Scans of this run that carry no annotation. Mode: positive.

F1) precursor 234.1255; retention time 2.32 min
108.002 33
122.020 78
136.039 32
137.023 33
146.024 32
147.032 31
148.041 47
160.043 57
162.058 39
176.040 34
176.075 28
186.061 38
188.041 31
190.057 34
216.077 30
232.074 100
232.110 88
234.126 78

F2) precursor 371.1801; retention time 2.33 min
83.996 8
86.049 13
129.028 8
138.029 15
144.992 7
147.009 69
147.041 11
148.013 9
176.039 8
177.025 15
177.072 13
195.060 100
196.064 17
197.100 27
208.071 12
223.083 12
225.100 7
369.142 10

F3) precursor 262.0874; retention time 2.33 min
98.931 24
108.002 31
120.040 67
136.039 18
148.041 25
152.036 95
160.043 30
162.059 31
174.060 33
188.042 32
188.077 19
202.060 26
204.076 22
216.078 32
260.071 44
260.107 100
260.144 22
262.088 50

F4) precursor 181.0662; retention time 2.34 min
80.984 4
94.018 4
107.018 11
108.001 4
108.026 12
109.033 12
111.015 4
121.036 9
122.045 9
125.032 7
135.008 6
135.055 100
136.039 6
136.059 9
154.051 5
163.007 5
163.054 5
164.036 4

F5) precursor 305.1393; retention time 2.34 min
80.985 16
95.999 21
114.014 19
116.031 13
160.044 13
164.040 13
176.041 16
188.043 14
195.062 17
202.060 14
216.074 15
258.093 24
260.108 17
261.138 14
288.107 20
303.120 44
303.151 31
305.138 100

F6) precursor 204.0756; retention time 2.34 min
80.985 19
118.024 23
132.044 25
133.014 21
145.041 20
146.025 39
147.032 65
148.039 25
159.059 19
160.043 55
160.070 19
161.049 42
173.051 26
174.061 26
176.041 45
189.051 18
202.060 72
204.077 100

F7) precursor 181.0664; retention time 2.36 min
91.007 3
92.999 4
105.028 3
107.017 8
108.026 14
109.034 8
111.014 6
120.029 4
121.037 14
122.022 3
122.045 8
124.036 3
125.033 10
135.055 100
136.038 3
136.058 9
154.054 3
163.054 6

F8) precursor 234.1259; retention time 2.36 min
120.041 23
122.020 37
132.043 22
134.023 24
136.039 24
146.024 24
148.041 35
160.042 40
161.049 41
162.057 22
176.039 30
186.062 46
188.042 24
188.078 29
190.059 23
232.074 94
232.110 100
234.126 47

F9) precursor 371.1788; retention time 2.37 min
83.996 5
86.049 5
110.027 3
120.039 3
138.029 14
139.034 3
147.009 17
147.042 3
148.039 3
163.006 4
177.073 7
190.060 3
195.060 100
196.063 22
197.101 8
208.070 5
223.084 9
369.140 8

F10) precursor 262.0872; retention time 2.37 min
108.002 38
120.040 70
136.039 24
148.040 18
152.036 57
162.057 19
174.060 23
188.077 23
200.082 19
202.059 21
216.076 28
218.093 21
242.097 19
244.074 19
260.072 48
260.108 100
260.142 24
262.088 43

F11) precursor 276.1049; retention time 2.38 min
120.041 51
138.029 24
160.043 25
162.059 28
190.095 23
195.060 38
196.062 39
202.059 25
214.062 26
216.077 43
228.078 27
230.094 46
232.073 24
233.142 28
258.094 58
274.089 81
274.124 100
276.105 90

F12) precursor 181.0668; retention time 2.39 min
80.001 2
80.985 2
92.998 3
107.018 8
108.025 11
109.033 9
111.013 2
120.029 3
121.036 11
122.044 10
125.032 7
126.017 3
135.055 100
136.040 2
136.059 7
137.044 3
163.057 7
181.068 3

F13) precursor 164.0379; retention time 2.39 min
95.999 28
106.022 16
108.002 19
118.024 18
120.004 33
121.011 21
122.021 16
126.988 29
133.014 30
134.023 49
136.039 33
146.025 39
146.061 16
147.032 14
149.014 16
162.022 51
162.058 15
164.038 100

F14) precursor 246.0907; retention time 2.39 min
108.001 12
120.041 13
136.038 13
144.046 19
158.063 20
186.062 49
187.068 25
188.040 12
202.059 14
214.061 51
228.078 11
229.086 40
230.057 21
230.089 12
231.064 13
244.074 25
244.112 58
246.091 100

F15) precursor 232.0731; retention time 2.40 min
120.040 18
122.021 22
144.045 24
148.041 38
158.063 15
160.043 29
162.058 15
174.060 15
186.062 48
187.069 18
188.042 16
188.076 17
189.049 15
215.067 27
217.048 19
230.059 17
230.095 47
232.074 100

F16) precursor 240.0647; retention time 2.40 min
107.031 14
109.011 11
124.000 100
125.003 9
134.023 9
135.055 9
136.038 8
147.054 14
148.040 8
161.076 10
163.090 12
164.039 17
178.055 11
192.077 10
198.063 9
214.063 9
238.098 10
238.157 9

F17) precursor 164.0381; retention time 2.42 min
94.019 17
95.999 21
108.002 19
120.006 25
121.011 19
121.036 23
122.019 19
126.988 24
133.014 26
134.023 92
136.039 55
146.025 73
147.058 17
148.039 18
149.012 23
162.023 30
162.059 20
164.038 100

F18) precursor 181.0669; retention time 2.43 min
80.984 4
94.017 4
105.026 5
107.017 8
108.026 10
120.029 5
121.036 14
122.021 9
122.045 16
125.032 7
134.024 4
135.027 4
135.054 100
136.060 18
137.067 5
163.054 9
179.060 4
181.067 8

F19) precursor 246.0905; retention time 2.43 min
108.002 24
120.040 20
123.004 22
136.039 33
137.023 18
158.064 20
174.059 17
186.062 51
187.070 28
188.077 17
200.079 21
202.061 20
214.061 87
229.086 48
230.090 17
244.076 59
244.112 87
246.091 100

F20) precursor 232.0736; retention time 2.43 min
120.041 23
122.020 21
148.040 46
160.043 43
162.058 22
172.044 22
174.060 22
186.063 45
188.042 36
188.078 36
189.049 22
190.058 25
215.033 46
215.067 27
217.049 30
230.058 45
230.094 100
232.074 97

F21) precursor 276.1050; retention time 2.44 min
108.002 30
120.041 76
121.048 39
136.037 25
148.041 38
160.044 24
166.055 40
214.062 26
216.077 33
230.094 40
232.073 26
232.112 33
233.142 31
258.093 43
274.089 67
274.126 94
274.161 31
276.105 100

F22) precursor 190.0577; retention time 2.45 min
94.020 10
95.003 11
107.030 29
108.002 27
109.010 11
122.020 12
133.015 38
144.045 77
146.025 47
147.032 39
148.040 25
160.043 14
162.058 18
165.022 17
172.045 14
173.050 11
188.078 100
190.058 53

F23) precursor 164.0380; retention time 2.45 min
94.020 26
95.999 30
108.003 22
108.026 27
118.025 25
120.006 26
121.036 100
122.020 42
122.044 94
133.015 20
134.023 90
136.038 68
146.025 64
147.032 27
147.057 27
149.013 24
162.023 36
164.038 87

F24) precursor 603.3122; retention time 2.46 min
70.014 4
136.039 9
147.041 14
163.007 4
169.101 13
195.059 4
197.101 19
227.080 4
233.107 7
244.107 100
245.111 10
261.104 5
360.178 5
407.184 11
504.240 6
600.212 3
601.230 4
603.313 22

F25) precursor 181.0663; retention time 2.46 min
80.985 5
94.019 7
107.018 9
108.025 9
109.032 5
110.018 12
111.002 4
121.037 11
122.044 26
123.048 5
125.032 5
135.055 100
136.061 30
149.072 5
162.059 8
163.056 11
165.107 5
181.068 14

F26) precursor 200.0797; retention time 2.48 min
79.005 10
96.000 4
98.931 4
103.011 17
105.001 3
105.027 100
106.030 6
108.002 2
116.945 2
159.033 2
171.063 2
172.045 2
174.060 3
183.037 4
184.046 4
185.052 3
198.028 2
200.080 15

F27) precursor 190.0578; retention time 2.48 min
80.985 16
95.004 12
107.030 26
108.002 15
133.015 17
144.045 80
145.050 14
146.025 21
147.033 23
148.040 17
160.042 14
162.058 12
165.022 20
172.045 14
173.051 11
188.043 11
188.078 100
190.058 43

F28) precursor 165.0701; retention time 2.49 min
91.008 7
94.019 7
95.999 8
107.019 13
108.026 20
120.041 8
121.037 95
122.021 9
122.044 100
123.049 13
126.004 7
132.030 12
135.055 7
136.038 12
147.058 10
148.041 8
163.090 15
165.071 13

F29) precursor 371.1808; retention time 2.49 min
86.049 28
116.993 11
129.027 10
132.064 20
135.007 15
143.081 11
144.993 53
147.041 17
155.048 15
163.007 100
164.010 11
177.024 89
178.028 10
183.048 14
195.059 13
197.101 39
369.139 14
369.171 11

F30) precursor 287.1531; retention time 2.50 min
70.013 53
95.999 33
108.001 38
116.030 58
158.061 52
175.089 52
176.039 54
190.060 34
214.061 37
226.063 36
228.100 45
242.059 39
242.095 62
243.097 38
244.074 32
285.110 86
285.142 54
287.154 100

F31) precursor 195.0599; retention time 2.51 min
83.012 6
108.997 3
110.029 20
121.035 2
123.003 10
124.073 2
132.031 2
135.054 4
136.062 2
138.030 100
139.032 5
147.057 7
148.077 1
149.073 3
152.047 2
165.024 2
176.077 4
195.060 29

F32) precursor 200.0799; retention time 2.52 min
79.005 10
95.004 1
95.999 2
98.930 2
103.010 18
104.015 1
105.002 3
105.027 100
106.030 9
144.046 1
159.035 1
170.029 1
183.038 1
184.045 2
185.051 1
187.070 2
198.065 1
200.080 12

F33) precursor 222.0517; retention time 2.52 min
108.003 4
120.004 7
120.040 7
122.020 16
133.015 57
134.022 23
144.046 9
146.025 11
147.032 5
148.004 10
148.041 100
149.045 8
158.027 18
159.033 5
174.061 5
176.040 66
177.044 6
220.108 4

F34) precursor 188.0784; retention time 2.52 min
80.985 7
94.020 8
95.004 10
107.030 19
118.024 6
122.021 6
130.028 6
132.042 8
133.015 6
144.045 55
145.050 11
146.025 8
147.033 8
160.043 13
161.051 11
172.044 8
173.053 7
188.078 100

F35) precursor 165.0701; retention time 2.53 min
80.002 15
91.008 15
94.020 22
96.000 20
107.030 77
108.026 29
120.041 28
121.036 86
122.045 100
132.031 23
133.038 29
136.039 20
146.025 16
147.056 18
148.040 28
149.074 16
163.090 23
165.070 23

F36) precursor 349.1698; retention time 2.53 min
86.049 7
95.999 7
110.027 6
120.042 7
134.023 5
136.038 7
150.057 5
161.028 6
163.006 6
166.054 6
195.059 8
216.074 5
329.139 5
330.123 8
332.130 5
347.149 19
347.183 12
349.170 100

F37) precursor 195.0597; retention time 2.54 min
68.993 1
83.012 6
108.998 4
110.029 23
121.036 1
123.003 12
132.042 2
135.054 4
138.029 100
139.032 6
147.057 5
148.040 1
148.076 2
149.073 2
165.022 2
176.077 7
177.078 2
195.060 30

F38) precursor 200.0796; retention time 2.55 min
79.005 13
98.931 2
103.011 21
105.003 3
105.027 100
106.029 7
116.945 3
144.045 4
158.027 2
158.062 3
160.044 2
172.081 3
174.061 3
183.040 3
184.044 4
187.071 12
198.065 3
200.080 17

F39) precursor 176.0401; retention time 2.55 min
80.985 100
88.991 18
108.001 20
117.018 12
130.028 14
132.043 14
133.014 30
134.022 26
135.030 14
145.041 13
146.025 12
147.033 12
148.040 37
159.059 18
160.043 17
160.066 18
174.061 31
176.041 29

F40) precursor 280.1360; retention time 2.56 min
95.999 3
108.003 4
116.993 7
120.041 7
124.048 6
144.993 44
145.996 4
148.042 4
149.025 7
165.071 4
177.025 53
178.028 6
206.031 11
221.057 100
222.061 13
278.124 6
278.154 4
280.136 4

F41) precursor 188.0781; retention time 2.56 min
94.019 6
95.003 9
107.030 22
122.021 12
130.028 7
132.042 9
144.045 59
145.050 12
146.025 7
147.032 11
148.043 6
158.064 7
160.042 9
161.050 11
162.058 8
172.046 10
173.052 6
188.079 100

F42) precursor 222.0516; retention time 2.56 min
122.020 17
133.015 56
134.022 32
144.044 24
146.025 26
148.041 100
158.028 18
159.033 18
160.042 29
162.058 24
164.039 24
164.074 80
174.061 37
176.041 81
176.077 16
204.074 14
220.072 28
220.109 22

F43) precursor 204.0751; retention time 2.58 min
80.985 28
94.020 22
120.042 18
122.021 59
123.028 25
133.015 21
134.022 18
136.039 47
146.025 19
147.033 36
148.041 28
160.043 76
161.050 43
162.059 24
176.076 18
187.069 40
202.096 54
204.075 100

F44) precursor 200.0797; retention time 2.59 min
79.004 12
98.932 6
103.011 17
105.027 100
106.030 6
120.041 7
130.026 6
144.046 10
154.031 6
158.062 5
159.035 5
160.043 6
173.049 5
174.061 9
186.060 7
187.070 25
198.065 7
200.080 33

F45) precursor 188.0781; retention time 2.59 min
94.019 9
95.004 9
107.030 22
131.034 6
132.043 7
133.014 6
144.045 64
145.050 14
146.025 7
147.033 15
148.042 5
160.044 10
160.078 7
161.049 9
162.059 10
172.044 10
173.051 7
188.079 100

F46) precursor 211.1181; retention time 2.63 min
70.013 31
86.049 21
98.015 19
114.050 13
121.041 8
135.054 7
136.038 7
137.033 7
138.092 32
149.073 10
150.020 9
153.031 13
154.040 100
155.044 10
155.121 14
161.074 17
183.120 25
211.118 39

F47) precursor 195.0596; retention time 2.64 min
83.012 6
91.008 5
108.997 4
110.029 21
111.012 1
119.009 1
120.991 3
123.003 12
133.015 2
134.022 2
135.028 1
135.054 4
138.030 100
139.033 6
147.009 2
175.009 2
193.021 33
195.060 30

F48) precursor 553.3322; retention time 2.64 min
70.013 4
86.049 3
130.012 2
147.041 18
169.102 3
183.120 14
197.100 4
211.118 24
212.121 3
227.079 5
244.107 100
245.110 13
310.197 4
343.185 3
551.230 2
551.261 3
551.327 3
553.332 12

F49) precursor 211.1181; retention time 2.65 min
70.013 35
86.050 19
98.015 24
111.997 14
121.041 17
124.000 17
136.063 17
137.070 25
138.090 43
149.073 16
150.021 12
153.029 16
154.040 100
155.121 13
161.073 13
164.039 15
183.120 26
211.118 60

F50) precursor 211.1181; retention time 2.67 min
70.013 62
71.993 16
98.015 14
114.050 49
121.037 16
135.055 18
136.062 65
137.070 83
138.091 55
145.041 14
149.073 27
154.039 71
160.066 32
166.090 17
175.092 29
183.120 31
193.106 36
211.118 100

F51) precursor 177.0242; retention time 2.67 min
88.992 48
108.002 30
110.018 39
116.993 38
118.025 29
120.041 29
122.020 28
132.043 25
133.015 53
134.022 36
145.041 29
147.032 45
148.040 100
159.060 41
160.066 74
162.059 28
175.092 51
177.025 68

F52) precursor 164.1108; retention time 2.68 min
92.004 9
106.022 14
107.030 100
108.037 27
120.004 12
120.041 35
121.041 7
122.045 9
125.008 6
126.988 10
133.014 9
134.023 20
136.039 12
146.025 8
148.040 9
149.012 13
162.058 10
164.111 78

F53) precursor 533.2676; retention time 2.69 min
86.049 23
110.029 17
115.045 11
120.040 11
136.039 71
154.089 62
163.006 19
177.024 13
195.060 100
211.118 35
212.078 11
240.076 31
274.090 13
403.151 13
530.201 28
531.204 32
531.227 30
533.261 29

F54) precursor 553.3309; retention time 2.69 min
86.049 21
110.030 13
136.038 12
147.042 26
156.044 11
163.006 24
166.066 29
183.119 23
197.100 13
211.118 41
229.106 33
244.108 100
245.107 13
342.197 16
343.150 10
550.223 29
551.230 32
551.325 21

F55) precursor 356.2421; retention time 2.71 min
98.052 100
99.056 7
120.041 6
134.022 5
163.007 22
164.040 5
177.025 5
181.140 8
211.156 8
214.082 5
297.107 7
310.091 5
310.128 5
336.108 5
338.124 6
354.123 46
354.156 24
356.241 6

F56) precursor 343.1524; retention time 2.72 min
86.049 16
96.000 60
103.010 15
114.013 19
120.041 73
144.993 15
146.025 97
151.040 16
166.055 19
177.024 45
194.089 38
248.107 21
296.115 13
324.110 13
326.123 16
341.138 64
341.170 28
343.154 100

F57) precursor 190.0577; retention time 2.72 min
107.030 21
117.016 19
118.024 100
119.032 18
122.020 36
132.043 16
144.045 67
146.025 26
147.032 49
148.040 27
160.042 17
161.048 16
162.058 34
172.045 18
175.031 24
177.030 18
188.079 82
190.058 63

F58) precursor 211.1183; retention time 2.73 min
70.013 52
71.994 11
86.048 8
98.016 46
114.050 41
127.048 9
136.063 7
137.070 8
138.091 60
139.094 6
153.031 7
154.040 56
155.121 10
166.090 6
167.038 13
183.121 35
194.091 7
211.119 100

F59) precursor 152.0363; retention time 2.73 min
79.005 18
80.001 6
80.985 6
95.999 25
104.006 6
105.002 9
106.022 46
108.002 7
109.010 10
110.017 9
111.997 10
116.009 7
117.017 27
122.019 9
133.014 83
134.023 100
135.027 7
152.037 11

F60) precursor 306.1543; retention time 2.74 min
80.985 11
95.004 92
96.036 17
103.011 26
131.011 100
132.015 11
136.038 10
150.057 12
160.044 15
176.040 13
188.043 9
202.062 10
212.102 14
247.039 14
304.102 17
304.138 27
304.172 15
306.155 43

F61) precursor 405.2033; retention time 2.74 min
86.049 64
120.041 37
136.039 100
137.041 11
154.089 14
164.040 12
165.069 14
193.021 23
195.060 36
197.100 12
202.060 12
211.118 50
247.086 70
247.159 12
248.088 15
276.112 13
403.179 45
403.220 31

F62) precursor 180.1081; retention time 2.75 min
94.019 21
108.038 24
109.033 28
110.018 100
115.013 22
118.024 20
120.040 22
121.036 91
122.020 37
122.043 28
134.023 32
135.030 38
136.039 26
137.047 34
138.055 23
140.036 21
178.052 30
180.108 43

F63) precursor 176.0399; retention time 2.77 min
108.002 13
117.017 12
118.023 16
120.040 10
130.028 14
131.033 13
133.015 39
134.022 19
135.030 9
145.042 15
146.025 62
147.032 31
148.040 27
159.059 15
160.043 11
160.067 28
174.062 12
176.040 100

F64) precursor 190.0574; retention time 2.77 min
118.024 28
119.033 11
122.020 15
125.008 10
144.045 25
145.047 8
146.025 21
146.048 9
147.033 100
148.039 30
160.042 13
161.050 17
162.058 17
172.045 11
173.052 8
188.043 10
188.079 31
190.058 42

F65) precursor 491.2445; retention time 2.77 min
70.013 17
86.049 8
110.029 10
120.040 13
163.007 8
166.055 9
181.068 9
183.120 11
195.058 10
201.096 18
211.119 10
229.095 9
233.107 8
263.119 100
264.122 19
488.192 16
488.218 15
489.217 18

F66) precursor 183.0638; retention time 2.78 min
115.013 30
116.015 2
121.036 10
122.044 4
129.030 2
133.038 4
135.055 4
136.037 4
137.069 3
140.013 2
142.029 9
148.064 3
156.044 2
163.090 5
168.037 11
169.041 2
181.047 2
183.062 100

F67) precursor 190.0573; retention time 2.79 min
95.004 24
108.002 70
109.009 16
115.013 10
118.024 19
122.020 12
133.015 25
134.022 9
144.045 18
146.024 49
147.032 72
148.040 41
160.043 14
162.059 17
172.044 10
188.042 22
188.078 19
190.058 100

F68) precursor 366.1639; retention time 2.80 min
96.000 2
98.052 3
118.995 2
120.041 3
136.025 100
137.025 6
144.993 2
148.027 52
149.029 4
163.007 9
176.041 2
188.042 2
190.058 3
204.098 53
205.100 7
309.118 3
364.163 6
366.162 14

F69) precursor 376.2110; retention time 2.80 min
83.997 2
86.048 3
95.999 2
120.040 5
121.049 9
148.041 6
163.006 2
165.070 4
190.058 2
233.141 100
234.145 16
235.121 10
261.140 3
279.152 10
280.153 2
374.150 7
374.188 6
376.212 33

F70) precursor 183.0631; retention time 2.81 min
108.002 4
115.013 26
121.036 8
122.044 4
127.002 3
133.038 8
135.054 7
136.039 3
137.069 5
141.020 5
142.029 10
147.056 3
148.066 3
163.090 11
167.028 3
168.036 9
181.047 3
183.063 100

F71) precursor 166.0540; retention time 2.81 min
80.984 32
92.004 15
98.015 14
107.030 38
110.017 33
118.024 16
120.040 35
121.036 20
131.034 17
133.014 88
136.039 41
146.025 27
147.032 26
148.041 100
149.047 21
164.038 20
164.111 24
166.055 25

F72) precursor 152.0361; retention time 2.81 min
79.006 29
79.999 8
80.985 12
91.008 12
94.020 9
95.999 28
104.995 7
106.022 47
107.025 7
109.010 10
111.997 8
117.016 19
122.020 11
133.015 77
134.022 100
135.025 11
150.058 11
152.037 18

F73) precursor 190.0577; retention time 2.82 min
91.008 5
95.004 38
95.999 8
108.002 47
109.010 17
115.013 5
118.024 10
133.015 21
134.021 5
144.045 11
146.025 52
147.033 30
148.040 21
160.043 9
162.059 12
188.042 11
188.078 7
190.058 100

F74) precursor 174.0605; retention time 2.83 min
80.001 6
92.003 6
93.011 11
95.004 29
110.990 4
115.013 3
117.017 14
130.027 65
131.033 15
132.042 15
133.015 11
144.045 7
145.043 4
146.024 5
146.059 6
160.066 5
172.045 5
174.061 100

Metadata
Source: Paenibacillus peoriae
Mass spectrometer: impact HD
This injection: material: ground coffee culture extract; extract: 50% methanol in water; time: day 7
Title: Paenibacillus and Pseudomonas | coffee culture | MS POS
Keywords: Coffee, Microbial culture
Repository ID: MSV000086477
